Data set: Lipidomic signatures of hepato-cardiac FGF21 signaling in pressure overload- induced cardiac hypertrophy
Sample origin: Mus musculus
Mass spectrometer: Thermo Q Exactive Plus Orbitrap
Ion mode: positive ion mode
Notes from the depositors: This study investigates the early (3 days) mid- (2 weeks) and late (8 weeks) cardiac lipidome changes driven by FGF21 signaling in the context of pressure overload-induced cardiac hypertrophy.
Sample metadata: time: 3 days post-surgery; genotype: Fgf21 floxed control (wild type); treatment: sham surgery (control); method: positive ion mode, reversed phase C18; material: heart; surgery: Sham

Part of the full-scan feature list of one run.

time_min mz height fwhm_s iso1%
14.99 1084.833 1.7e6 13 90
14.99 1112.862 1.4e6 11 72
14.99 1070.815 1.1e6 13 68
14.99 1016.743 1.0e6 8 -
14.99 1058.816 8.8e5 6 78
14.99 1497.038 7.1e5 8 -
14.99 1482.020 6.1e5 6 -
14.99 1007.780 5.9e5 8 -
14.99 833.472 5.5e5 11 33
14.99 850.499 5.1e5 11 -
14.99 851.482 3.5e5 15 -
14.99 842.712 3.3e5 11 -
14.99 891.705 3.1e5 8 -
14.99 890.700 2.7e5 11 -
14.99 888.764 1.7e5 17 -
14.99 914.780 1.3e5 13 -
15.03 958.786 1.2e6 19 -
15.03 916.715 1.1e6 13 54
15.03 634.539 9.1e5 23 37
15.03 940.714 8.8e5 6 54
15.03 712.644 3.6e5 8 -
15.03 419.315 1.8e5 347 -
15.03 226.180 1.6e5 110 -
15.06 983.782 1.1e6 8 -
15.06 865.710 1.1e6 17 -
15.06 290.159 1.3e5 27 -
15.06 336.200 1.0e5 21 -
15.10 1033.795 1.8e6 11 -
15.10 980.769 1.6e6 11 68
15.10 764.676 1.4e6 8 47
15.10 1035.793 1.1e6 9 -
15.10 878.723 7.3e5 8 -
15.10 587.503 5.6e5 11 41
15.10 675.535 3.1e5 19 46
15.10 348.326 1.3e5 110 -
15.10 153.091 1.1e5 94 -
15.10 208.133 8.5e4 19 -
15.13 790.692 1.6e6 11 55
15.13 1060.832 1.4e6 6 81
15.13 1086.846 9.2e5 19 88
15.13 904.738 6.7e5 13 68
15.13 673.518 6.1e5 9 52
15.13 1114.875 5.7e5 17 80
15.13 651.536 5.0e5 13 49
15.13 516.332 2.1e5 99 -
15.13 828.706 1.4e5 8 -
15.13 430.316 1.2e5 134 -
15.13 448.326 1.1e5 17 -
15.17 858.754 1.3e6 6 60
15.17 1416.988 9.5e5 11 82
15.17 547.471 7.8e5 9 -
15.17 886.785 7.6e5 6 -
15.17 900.801 5.1e5 8 -
15.17 832.737 3.4e5 15 -
15.17 156.138 1.1e5 328 -
15.20 954.753 1.1e6 6 78
15.20 959.783 1.1e6 15 -
15.20 930.754 8.9e5 11 65
15.20 574.491 7.8e5 11 -
15.20 867.706 3.8e5 21 -
15.24 1050.846 1.6e6 11 84
15.24 1036.807 1.5e6 13 -
15.24 884.770 1.3e6 10 58
15.24 854.723 9.3e5 8 55
15.24 1070.815 6.0e5 13 -
15.24 1066.845 5.5e5 19 -
15.24 339.288 4.0e5 13 -
15.27 976.830 1.8e6 8 67
15.27 952.830 1.7e6 6 -
15.31 924.796 1.5e6 10 -
15.31 1020.774 1.2e6 12 60
15.31 1104.892 4.4e5 17 -
15.31 804.708 2.5e5 12 -
15.31 636.556 2.1e5 33 -
15.31 183.101 1.3e5 137 -
15.34 949.725 1.1e6 6 -
15.34 830.723 6.9e5 10 50
15.34 677.550 3.0e5 15 -
15.38 1065.866 1.4e6 8 -
15.38 956.769 1.3e6 8 73
15.38 982.785 1.2e6 8 -
15.38 1078.878 1.2e6 8 84
15.38 502.315 6.3e5 49 37
15.38 1200.892 5.5e5 8 84
15.38 1484.038 5.1e5 10 -
15.38 392.263 1.8e5 23 -
15.38 460.326 1.7e5 36 -
15.38 546.400 1.4e5 31 -
15.38 422.274 1.4e5 25 -
15.41 766.692 1.3e6 6 -
15.41 399.252 1.2e6 8 -
15.41 740.676 6.9e5 12 -
15.41 778.590 2.2e5 49 -
15.41 176.128 1.4e5 24 -
15.44 883.758 1.7e6 6 -
15.44 856.739 1.5e6 10 58
15.44 577.519 1.5e6 10 -
15.44 862.786 8.7e5 6 -
15.44 1419.004 5.1e5 8 107
15.44 1459.994 2.0e5 16 -
15.44 366.248 1.0e5 16 -
15.48 1030.851 1.4e6 20 -
15.48 860.770 1.3e6 6 -
15.48 603.535 1.1e6 10 -
15.48 385.273 3.6e5 12 -
15.51 1080.895 1.8e6 12 71
15.51 958.785 1.5e6 8 -
15.51 1025.836 1.3e6 8 -
15.51 1072.832 7.4e5 6 -
15.51 975.740 6.7e5 10 -
15.55 875.710 7.4e5 10 -
15.55 183.101 1.7e5 22 -
15.58 880.746 1.7e6 6 -
15.58 994.841 1.7e6 6 81
15.58 952.805 1.3e6 12 -
15.58 186.058 1.2e6 142 -
15.58 239.148 3.4e5 18 -
15.58 1486.054 2.1e5 10 -
15.58 374.341 1.8e5 39 -
15.58 228.232 1.7e5 20 -
15.61 1031.855 8.8e5 20 -
15.61 1044.857 7.2e5 24 -
15.61 434.275 2.7e5 221 -
15.61 330.336 2.5e5 87 -
15.61 400.269 1.7e5 28 -
15.65 1056.834 9.4e5 12 61
15.65 806.724 8.7e5 8 62
15.65 1069.898 5.9e5 20 -
15.65 1082.907 5.5e5 28 -
15.65 1228.923 5.2e5 8 -
15.65 977.755 5.0e5 18 75
15.65 402.248 2.1e5 217 -
15.65 704.516 1.9e5 128 -
15.65 518.332 1.7e5 18 -
15.65 424.362 1.6e5 14 -
15.68 1474.053 1.6e6 10 48
15.68 1430.008 1.3e6 8 79
15.68 984.800 1.2e6 8 -
15.68 1457.026 1.1e6 10 46
15.68 1421.019 1.0e6 8 -
15.68 1022.790 9.1e5 8 59
15.68 1404.996 5.5e5 8 -
15.68 504.352 1.8e5 29 -
15.68 722.527 1.7e5 20 -
15.68 780.707 1.6e5 10 -
15.72 1038.848 1.7e6 6 -
15.72 1066.879 1.1e6 8 -
15.72 1483.043 9.5e5 8 -
15.72 372.274 1.3e5 12 -
15.75 1020.858 1.4e6 14 53
15.75 1019.855 1.4e6 12 -
15.75 1006.851 1.2e6 18 84
15.75 1032.866 1.1e6 14 61
15.75 836.770 8.9e5 6 -
15.75 955.763 5.7e5 12 -
15.75 1046.872 5.3e5 12 -
15.75 462.306 2.8e5 222 -
15.75 358.367 2.2e5 143 -
15.75 370.258 1.9e5 12 -
15.75 506.332 1.9e5 29 -
15.78 902.815 1.3e6 8 70
15.78 934.761 1.2e6 6 84
15.78 960.774 6.4e5 6 -
15.78 225.209 2.8e5 26 -
15.78 1094.910 2.6e5 14 81
15.82 158.154 2.7e5 263 -
15.85 939.788 1.6e6 8 -
15.85 651.535 1.3e6 6 -
15.85 274.273 1.1e6 96 15
15.85 955.825 9.6e5 12 -
15.85 399.250 6.0e5 8 -
15.85 290.268 4.2e5 32 -
15.85 415.211 4.1e5 275 -
15.85 300.144 3.6e5 22 -
15.85 302.305 3.3e5 83 -
15.85 680.480 2.9e5 63 -
15.85 376.233 2.9e5 221 -
15.85 362.216 2.7e5 30 -
15.85 195.122 2.3e5 51 -
15.85 565.566 2.1e5 12 -
15.85 420.259 1.8e5 209 -
15.85 208.133 1.7e5 200 -
15.88 901.726 1.3e6 10 -
15.88 1407.012 3.9e5 8 -
15.88 246.242 1.8e5 78 -
15.88 227.175 1.8e5 89 -
15.91 979.771 1.3e6 10 60
15.91 808.739 1.3e6 6 49
15.91 1018.852 9.7e5 12 -
15.91 782.723 7.3e5 12 -
15.91 1423.034 6.2e5 12 82
15.91 1476.069 3.0e5 8 -
15.91 778.590 2.1e5 82 -
15.91 458.311 1.4e5 27 -
15.95 1070.908 4.5e5 24 87
15.95 374.253 3.6e5 211 -
15.95 1450.053 3.0e5 10 -
15.95 152.070 1.4e5 25 -
15.98 887.770 1.2e6 8 -
15.98 1008.867 9.7e5 8 61
